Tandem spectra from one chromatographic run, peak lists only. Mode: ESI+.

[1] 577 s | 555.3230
Very strong (> 50 %): 509.3251
Strong (20–50 %): 397.2014
Medium (5–20 %): 55.0529,57.0686,144.0508,161.0587,162.0676,163.0749,243.0581,256.0717,257.0811,270.0871,271.0950,309.1126,351.1917,379.1878,381.2036,383.1786,393.2021,492.3221,510.3295
Weak (≤ 5 %): 60.0461,61.0492,164.0784,257.1531,273.1171,275.1600,282.0830,293.1114,299.0959,369.2085,382.2118,385.2058,509.6891,510.0949

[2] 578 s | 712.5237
Very strong (> 50 %): 514.4619,532.4709,694.5240
Strong (20–50 %): 262.2514,496.4492
Medium (5–20 %): 217.1939,251.1802,263.2567,282.2683,300.2935,375.3040,484.4481,502.4589,515.4641,623.1650,695.5163
Weak (≤ 5 %): 81.0322,252.2278,263.2352,515.0029,515.2736,532.3693,532.8318,597.9751,693.4451,695.6085

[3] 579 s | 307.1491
Very strong (> 50 %): 289.1432
Medium (5–20 %): 175.0383,187.0367,271.1326
Weak (≤ 5 %): 160.0522,191.0322

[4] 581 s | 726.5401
Very strong (> 50 %): 528.4755,546.4854,708.5388
Strong (20–50 %): 276.2670,510.4676
Medium (5–20 %): 252.2317,259.2403,366.3012,498.4669,530.4908,547.4865,709.5430
Weak (≤ 5 %): 270.2455,277.2520,308.2571,310.2386,312.2496,348.2864,482.4769,511.4630,516.4769,529.4778

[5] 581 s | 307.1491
Very strong (> 50 %): 289.1437
Strong (20–50 %): 271.1330
Medium (5–20 %): 55.0540,175.0376,187.0369,189.0545
Weak (≤ 5 %): 57.0680,69.0710,159.0437,173.0244,203.0674,215.0687,245.1150,261.1419

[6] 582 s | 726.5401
Very strong (> 50 %): 528.4767,546.4881,708.5407
Strong (20–50 %): 276.2678,510.4665
Medium (5–20 %): 252.2314,259.2420,277.2513,366.3002,530.4936,709.5439
Weak (≤ 5 %): 56.0493,270.2406,294.2790,308.2573,348.2880,482.4718,498.4620,516.4770,529.4788,547.4877

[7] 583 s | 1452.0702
Very strong (> 50 %): 726.5512
Strong (20–50 %): 708.5405
Medium (5–20 %): 546.4852
Weak (≤ 5 %): 564.5001,709.5294,727.5533

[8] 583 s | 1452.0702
Very strong (> 50 %): 708.5398,726.5499
Strong (20–50 %): 546.4869
Medium (5–20 %): 564.4991,709.5440
Weak (≤ 5 %): 510.4612,528.4830,727.5493

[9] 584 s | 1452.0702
Very strong (> 50 %): 546.4865,708.5386
Strong (20–50 %): 528.4757
Medium (5–20 %): 276.2672,366.2953,510.4623,709.5480
Weak (≤ 5 %): 56.0491,221.2207,252.2319,530.4897,547.4830

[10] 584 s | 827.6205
Very strong (> 50 %): 60.0433,102.0903
Strong (20–50 %): 546.4854,708.5419
Medium (5–20 %): 101.0695,528.4763
Weak (≤ 5 %): 348.2831,547.4904

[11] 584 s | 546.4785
Very strong (> 50 %): 546.4860
Strong (20–50 %): 528.4760
Medium (5–20 %): 176.1478,259.2407,276.2641,308.2558,348.2899,366.2962,510.4530
Weak (≤ 5 %): 395.3153,498.4523,516.4775

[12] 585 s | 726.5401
Very strong (> 50 %): 546.4882,708.5425
Strong (20–50 %): 510.4664,528.4777
Medium (5–20 %): 252.2326,259.2414,276.2682,366.2994,530.4921
Weak (≤ 5 %): 270.2444,277.2522,294.2796,308.2577,348.2891,482.4704,498.4704,529.4786,547.4922,709.5413

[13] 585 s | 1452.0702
Very strong (> 50 %): 726.5513
Strong (20–50 %): 708.5404,1452.0907
Medium (5–20 %): 727.5527
Weak (≤ 5 %): 546.4876,726.7839,726.9658

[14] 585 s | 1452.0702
Very strong (> 50 %): 708.5410
Strong (20–50 %): 546.4902,726.5514
Medium (5–20 %): 564.4984,709.5464
Weak (≤ 5 %): 276.2678,708.4339,727.5574

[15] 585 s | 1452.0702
Very strong (> 50 %): 546.4863,708.5420
Strong (20–50 %): 528.4759
Medium (5–20 %): 97.1006,276.2681,366.2999,510.4623,530.4953,709.5415
Weak (≤ 5 %): 111.0437,235.2036,252.2333,308.2534,456.3342,482.4665,483.4676,498.4628,516.4753,531.5009,708.6173,708.8571,726.5510

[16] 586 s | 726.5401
Very strong (> 50 %): 528.4759,546.4869,708.5396
Strong (20–50 %): 276.2677,510.4644
Medium (5–20 %): 252.2325,259.2414,366.2988,530.4917
Weak (≤ 5 %): 270.2424,277.2540,294.2742,312.2543,348.2862,482.4703,498.4652,516.4751,529.4732,547.4886,709.5394

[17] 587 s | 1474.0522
Very strong (> 50 %): 748.5291,1474.0701
Medium (5–20 %): 749.5361

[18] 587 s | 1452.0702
Very strong (> 50 %): 726.5494
Strong (20–50 %): 708.5312
Medium (5–20 %): 163.1454,709.5368,727.5373
Weak (≤ 5 %): 546.4880,710.1262,727.3882,729.9258,889.5993,1443.4369

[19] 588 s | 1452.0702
Very strong (> 50 %): 708.5393,726.5521
Strong (20–50 %): 546.4884
Medium (5–20 %): 528.4701,727.5549
Weak (≤ 5 %): 564.4981,708.4233,709.2606,709.5368,709.9973,1452.0900

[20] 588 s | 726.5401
Very strong (> 50 %): 528.4756,546.4861,708.5373
Strong (20–50 %): 252.2305,276.2682,510.4645
Medium (5–20 %): 259.2409,270.2398,277.2504,348.2862,366.2998,530.4937,547.4844,709.5425
Weak (≤ 5 %): 60.0436,101.0705,111.1163,278.2813,294.2805,308.2618,312.2540,318.2771,457.3309,482.4649,498.4653,516.4713,709.3056

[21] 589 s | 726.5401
Very strong (> 50 %): 528.4764,546.4860,708.5393
Strong (20–50 %): 510.4643
Medium (5–20 %): 83.0482,252.2312,259.2401,276.2672,277.2510,308.2568,348.2882,366.2970,482.4702,516.4747,530.4931,709.5408
Weak (≤ 5 %): 145.1018,161.1296,187.1447,189.1640,257.2249,294.2773,306.2387,312.2558,330.2740,498.4641,511.4619,512.4783,529.4783,546.7469,547.4941,579.4744,628.4581,690.5173,708.6998,708.8560

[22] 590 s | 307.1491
Very strong (> 50 %): 289.1430
Strong (20–50 %): 271.1310
Medium (5–20 %): 55.0543,97.1022,175.0379,201.0488
Weak (≤ 5 %): 133.0642,191.0343,247.1321

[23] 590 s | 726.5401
Very strong (> 50 %): 528.4766,546.4840,708.5377
Strong (20–50 %): 252.2325,276.2699,510.4629
Medium (5–20 %): 60.0431,111.1163,259.2416,277.2542,277.2686,293.1762,294.2797,308.2567,336.2878,348.2924,366.2995,482.4644,498.4653,516.4781,529.4825,530.4977,546.4242,564.4985,709.5276
Weak (≤ 5 %): 91.0529,109.0999,235.2069,310.2315,346.2478,367.3122,510.6815,528.6674,530.4171,547.4854,672.5174

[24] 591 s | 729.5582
Very strong (> 50 %): 711.5575
Strong (20–50 %): 531.4945,549.5043
Medium (5–20 %): 175.1495,247.2518,259.2428,260.2393,272.2550,276.2664,277.2711,368.3132,369.3218,519.4969,530.4980,548.5008
Weak (≤ 5 %): 57.0680,83.0845,207.2059,294.2794,310.2701,311.2611,322.2715,339.3051,518.5052,531.7871,533.5102,711.8588

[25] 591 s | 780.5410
Very strong (> 50 %): 184.0726

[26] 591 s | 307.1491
Very strong (> 50 %): 289.1425,307.1536
Medium (5–20 %): 193.0488,205.0471,271.1328
Weak (≤ 5 %): 175.0361,177.0160,189.0500,289.9675,290.0733

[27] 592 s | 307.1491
Very strong (> 50 %): 289.1429
Medium (5–20 %): 175.0393,187.0355,271.1336
Weak (≤ 5 %): 57.0701,69.0711,187.0778,203.1413

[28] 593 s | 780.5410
Very strong (> 50 %): 780.5516
Medium (5–20 %): 184.0741
Weak (≤ 5 %): 572.5161,763.0881

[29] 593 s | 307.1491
Very strong (> 50 %): 289.1427
Medium (5–20 %): 175.0382,271.1314
Weak (≤ 5 %): 69.0699,137.0199,187.0412,247.1318

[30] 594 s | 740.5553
Very strong (> 50 %): 722.5556
Strong (20–50 %): 560.5018
Medium (5–20 %): 723.5537,740.5646
Weak (≤ 5 %): 542.4936,561.5032,578.5093

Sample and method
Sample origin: Penicillium atrosanguineum
MS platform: 6545 Q-TOF LC/MS
Preparation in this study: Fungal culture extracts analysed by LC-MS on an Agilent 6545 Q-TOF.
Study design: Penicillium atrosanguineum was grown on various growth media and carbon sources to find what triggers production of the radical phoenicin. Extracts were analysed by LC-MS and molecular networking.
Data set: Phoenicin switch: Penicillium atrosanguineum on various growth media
